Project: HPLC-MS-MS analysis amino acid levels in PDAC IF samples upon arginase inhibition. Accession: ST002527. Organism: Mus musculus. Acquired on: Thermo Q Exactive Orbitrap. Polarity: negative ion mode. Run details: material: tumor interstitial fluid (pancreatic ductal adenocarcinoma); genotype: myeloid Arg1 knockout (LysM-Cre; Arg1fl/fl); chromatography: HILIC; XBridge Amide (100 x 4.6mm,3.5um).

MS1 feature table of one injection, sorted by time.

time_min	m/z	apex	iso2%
8.80	361.1023	7.9e4	-
8.80	187.0248	7.6e4	-
8.80	330.0711	6.9e4	-
8.80	78.9587	6.3e4	-
8.80	123.0566	4.7e4	-
8.80	325.0412	3.8e4	-
8.80	136.0433	3.7e4	-
8.80	383.1143	3.3e4	-
8.80	138.0196	3.1e4	-
8.80	157.0617	2.8e4	-
8.82	132.9740	4.1e5	-
8.82	175.0360	3.6e5	-
8.82	132.0250	2.8e5	-
8.82	132.0348	2.3e5	-
8.82	136.0371	1.5e5	-
8.82	172.0019	1.3e5	-
8.82	131.9888	1.2e5	-
8.82	136.0218	6.8e4	-
8.82	279.0349	6.3e4	-
8.82	170.0128	3.7e4	-
8.82	233.1541	3.0e4	-
8.85	125.0356	3.8e5	-
8.85	60.0198	6.3e4	-
8.85	133.0476	4.9e4	-
8.85	139.0447	4.5e4	-
8.85	121.0315	4.0e4	-
8.85	145.4272	3.6e4	-
8.85	101.0720	3.4e4	-
8.85	230.0069	3.1e4	-
8.85	180.0666	2.8e4	-
8.87	114.0197	2.4e5	-
8.87	88.9883	2.3e5	-
8.87	98.0246	1.5e5	-
8.87	78.9589	8.9e4	-
8.87	300.0815	7.9e4	-
8.87	316.0555	7.7e4	-
8.87	296.0518	7.4e4	-
8.87	287.0495	6.6e4	-
8.87	133.7325	6.4e4	-
8.87	329.0869	5.9e4	-
8.87	74.0285	5.1e4	-
8.87	369.0687	4.4e4	-
8.87	213.0168	4.1e4	-
8.87	218.9943	4.0e4	-
8.87	390.2943	3.5e4	-
8.89	227.0648	2.8e5	-
8.89	133.1752	2.7e5	-
8.89	236.9877	2.6e5	-
8.89	146.0588	2.6e5	-
8.89	134.8946	2.3e5	-
8.89	243.0388	2.0e5	-
8.89	258.0382	1.8e5	-
8.89	429.1049	1.5e5	-
8.89	160.9114	1.5e5	-
8.89	74.0273	1.3e5	-
8.89	291.1310	1.2e5	-
8.89	99.0086	1.1e5	-
8.89	132.1896	9.8e4	-
8.89	88.9361	9.6e4	-
8.89	75.0219	9.2e4	-
8.89	360.1181	8.7e4	-
8.89	347.0863	7.4e4	-
8.89	313.1130	7.4e4	-
8.89	385.0424	6.9e4	-
8.89	84.0458	6.7e4	-
8.89	74.0081	6.0e4	-
8.89	235.9915	5.5e4	-
8.89	74.0917	4.8e4	-
8.89	303.0234	4.8e4	-
8.89	118.9987	4.7e4	-
8.89	253.0928	3.3e4	-
8.89	74.0322	3.2e4	-
8.89	120.0351	2.8e4	-
8.89	285.2708	2.8e4	-
8.92	89.0222	3.0e5	-
8.92	416.0223	2.6e5	-
8.92	304.0440	1.5e5	-
8.92	317.0756	7.3e4	-
8.92	253.2173	7.0e4	-
8.92	181.0386	6.8e4	-
8.92	398.0743	6.3e4	-
8.92	382.1002	5.1e4	-
8.92	97.0406	5.0e4	-
8.92	408.0441	3.9e4	-
8.92	215.0459	3.5e4	-
8.92	316.0453	2.7e4	-
8.94	386.0624	2.0e5	-
8.94	289.0675	1.1e5	-
8.94	312.0257	7.5e4	-
8.94	189.0405	7.3e4	-
8.94	140.0119	6.3e4	-
8.94	305.0279	5.7e4	-
8.94	424.0184	4.9e4	-
8.94	123.0201	3.8e4	-
8.97	238.8916	5.1e5	-
8.97	203.0673	2.3e5	-
8.97	394.1614	2.0e5	-
8.97	325.1745	1.5e5	-
8.97	158.9119	1.3e5	-
8.97	89.0153	9.2e4	-
8.97	246.0424	6.5e4	-
8.97	312.1428	6.4e4	-
8.97	185.0569	6.0e4	-
8.97	175.0612	3.6e4	-
8.99	78.9593	2.1e5	-
8.99	95.0250	6.5e4	-
8.99	213.0492	4.4e4	-
8.99	341.0046	4.1e4	-
8.99	389.1447	3.9e4	-
8.99	190.0454	3.5e4	-
8.99	185.0819	3.5e4	-
8.99	280.2363	3.2e4	-
8.99	250.0497	2.8e4	-
8.99	373.1012	2.5e4	-
9.01	215.0818	4.1e5	-
9.01	113.0357	3.7e5	-
9.01	351.1192	2.7e5	-
9.01	135.0313	2.7e5	-
9.01	180.1023	2.1e5	-
9.01	343.0205	9.7e4	-
9.01	354.2010	8.4e4	-
9.01	105.0458	7.6e4	-
9.01	107.0390	6.9e4	-
9.01	104.0315	6.1e4	-
9.01	349.1038	6.0e4	-
9.01	113.0550	5.8e4	-
9.01	148.0615	5.8e4	-
9.01	343.1861	5.4e4	-
9.01	104.0388	4.5e4	-
9.01	106.0395	4.4e4	-
9.01	132.0433	4.2e4	-
9.01	88.8492	4.1e4	-
9.01	346.1022	4.1e4	-
9.01	138.1038	3.0e4	-
9.01	138.9875	2.9e4	-
9.01	397.1737	2.5e4	-
9.01	145.0872	2.4e4	-
9.01	303.0124	2.1e4	-
9.04	178.1019	4.6e5	-
9.04	359.2180	2.9e5	-
9.04	105.0386	2.2e5	-
9.04	261.1080	1.5e5	-
9.04	474.1466	1.1e5	-
9.04	217.0789	1.1e5	-
9.04	157.0143	9.9e4	-
9.04	156.0014	9.5e4	-
9.04	253.0094	7.9e4	-
9.04	125.9002	6.1e4	-
9.04	210.0651	5.6e4	-
9.04	169.8775	5.4e4	-
9.04	311.1587	5.1e4	-
9.04	248.9835	5.0e4	-
9.04	75.0130	4.0e4	-
9.04	274.1041	3.6e4	-
9.04	334.1749	3.5e4	-
9.04	179.3568	3.2e4	-
9.04	99.0450	2.5e4	-
9.06	475.1307	3.5e5	-
9.06	135.0959	2.1e5	-
9.06	78.9593	2.0e5	-
9.06	322.0448	1.6e5	-
9.06	218.1397	9.6e4	-
9.06	137.0966	6.9e4	-
9.06	166.0227	6.0e4	-
9.06	389.0748	4.5e4	-
9.06	130.0807	4.4e4	-
9.06	171.0410	4.2e4	-
9.06	253.0377	3.9e4	-
9.06	242.1008	3.9e4	-
9.06	87.0453	3.6e4	-
9.06	271.9997	3.6e4	-
9.06	140.9863	3.0e4	-
9.09	186.0383	8.6e4	-
9.09	175.0734	3.4e4	-
9.09	105.0322	3.0e4	-
9.09	229.0827	2.9e4	-
9.09	284.1480	2.4e4	-
9.09	119.0396	2.3e4	-
9.09	110.0467	1.6e4	-
9.11	98.9667	9.8e4	-
9.11	210.9829	5.1e4	-
9.11	220.9708	1.6e4	-
9.14	226.9964	4.0e5	-
9.14	473.1628	1.3e5	-
9.14	228.9933	1.2e5	-
9.14	94.9806	9.4e4	-
9.14	300.0491	8.7e4	-
9.14	164.0117	8.1e4	-
9.14	130.9575	5.3e4	-
9.14	210.0285	4.9e4	-
9.14	112.9880	3.3e4	-
9.14	391.9774	3.1e4	-
9.16	329.0306	3.0e5	-
9.16	404.1050	2.7e5	-
9.16	277.0821	2.4e5	-
9.16	281.0877	2.2e5	-
9.16	173.0044	2.1e5	-
9.16	142.9986	1.8e5	-
9.16	208.9858	1.7e5	-
9.16	172.9579	1.7e5	-
